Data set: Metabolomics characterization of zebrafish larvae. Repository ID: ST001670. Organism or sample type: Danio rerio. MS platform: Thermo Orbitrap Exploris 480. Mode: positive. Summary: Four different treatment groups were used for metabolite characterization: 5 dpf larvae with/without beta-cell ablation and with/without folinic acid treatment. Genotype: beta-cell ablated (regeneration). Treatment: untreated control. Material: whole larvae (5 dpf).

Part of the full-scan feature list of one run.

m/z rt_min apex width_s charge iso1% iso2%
336.184 2.21 4.9e5 5 1 16 -
499.353 2.21 2.5e5 5 1 30 -
338.200 2.21 2.1e5 8 - - -
596.415 2.21 1.3e5 5 - - -
597.488 2.21 1.1e5 10 - - -
236.165 2.21 9.8e4 5 - - -
313.237 2.22 4.7e5 8 1 19 -
328.212 2.22 3.9e5 8 1 21 -
82.053 2.22 3.3e5 66 - - -
318.173 2.22 3.1e5 6 1 13 -
786.528 2.22 2.5e5 8 1 62 -
349.274 2.22 2.1e5 5 1 25 -
335.220 2.22 1.7e5 5 - - -
299.162 2.22 1.2e5 4 - - -
372.147 2.22 1.1e5 3 - - -
358.295 2.22 1.1e5 6 - - -
349.199 2.22 9.0e4 5 - - -
372.275 2.22 8.7e4 11 - - -
414.285 2.22 8.5e4 7 - - -
299.222 2.22 7.8e4 9 - - -
230.012 2.22 7.3e4 3 - - -
346.259 2.22 7.3e4 12 - - -
330.264 2.23 7.1e5 7 1 20 -
309.206 2.23 6.6e5 9 1 21 -
564.321 2.23 2.8e5 5 1 24 -
812.544 2.23 2.3e5 10 1 59 -
398.241 2.23 2.3e5 6 1 28 -
574.314 2.23 1.8e5 7 1 35 -
621.400 2.23 1.5e5 7 - - -
434.312 2.23 1.0e5 5 - - -
344.280 2.23 9.4e4 6 - - -
538.244 2.23 9.0e4 4 - - -
314.132 2.23 8.8e4 7 - - -
296.152 2.23 8.6e4 5 - - -
407.302 2.25 5.8e5 6 1 22 -
557.287 2.25 3.1e5 5 1 28 -
539.277 2.25 2.1e5 5 1 32 -
556.300 2.25 1.7e5 7 - - -
376.228 2.25 1.5e5 4 - - -
473.337 2.25 1.2e5 5 - - -
449.349 2.25 1.2e5 6 - - -
342.154 2.25 1.1e5 13 - - -
193.101 2.25 1.0e5 9 - - -
387.139 2.26 3.7e5 7 - - -
623.504 2.26 9.2e4 10 1 53 -
369.183 2.26 8.3e4 3 - - -
436.146 2.26 7.9e4 4 - - -
283.190 2.27 2.6e5 11 - - -
329.153 2.27 2.5e5 7 1 27 -
381.315 2.27 1.9e5 6 - - -
328.248 2.27 1.3e5 9 - - -
484.399 2.27 1.2e5 5 - - -
578.372 2.27 1.0e5 6 - - -
263.201 2.27 7.3e4 6 - - -
506.192 2.28 6.5e5 7 1 31 -
497.294 2.28 6.4e5 6 1 31 -
555.297 2.28 5.8e5 7 - - -
475.339 2.28 4.0e5 7 1 29 -
342.227 2.28 3.9e5 7 1 17 -
453.357 2.28 3.4e5 5 - - -
564.356 2.28 3.0e5 6 1 31 -
390.195 2.28 2.7e5 5 - - -
281.211 2.28 2.6e5 9 - - -
751.510 2.28 2.6e5 5 1 54 -
406.205 2.28 2.0e5 6 - - -
317.211 2.28 2.0e5 5 - - -
311.222 2.28 1.9e5 19 - - -
237.112 2.28 1.8e5 9 - - -
358.222 2.28 1.6e5 11 - - -
265.180 2.28 1.6e5 11 - - -
452.322 2.28 1.5e5 9 - - -
310.201 2.28 1.4e5 5 - - -
452.374 2.28 1.4e5 5 - - -
159.117 2.28 1.3e5 6 - - -
137.587 2.28 1.2e5 6 - - -
403.134 2.28 1.2e5 5 - - -
250.119 2.28 1.2e5 6 - - -
178.086 2.28 1.1e5 5 - - -
389.112 2.28 1.0e5 5 - - -
286.238 2.28 9.8e4 16 - - -
460.151 2.28 9.5e4 4 - - -
571.270 2.28 9.1e4 6 - - -
253.195 2.28 8.9e4 5 - - -
356.243 2.28 8.5e4 12 - - -
337.199 2.28 8.5e4 8 - - -
382.319 2.28 8.4e4 5 - - -
370.259 2.28 8.4e4 13 - - -
397.310 2.28 8.4e4 6 - - -
458.311 2.28 8.3e4 6 - - -
307.227 2.28 8.1e4 10 - - -
502.338 2.28 7.9e4 4 - - -
479.282 2.28 7.9e4 5 - - -
161.096 2.28 7.8e4 10 - - -
424.291 2.28 7.7e4 3 - - -
532.330 2.28 7.3e4 5 - - -
285.206 2.29 4.0e5 8 - - -
294.206 2.29 4.0e5 6 - - -
372.128 2.29 3.4e5 8 1 22 -
344.243 2.29 3.2e5 14 - - -
313.201 2.29 2.7e5 9 - - -
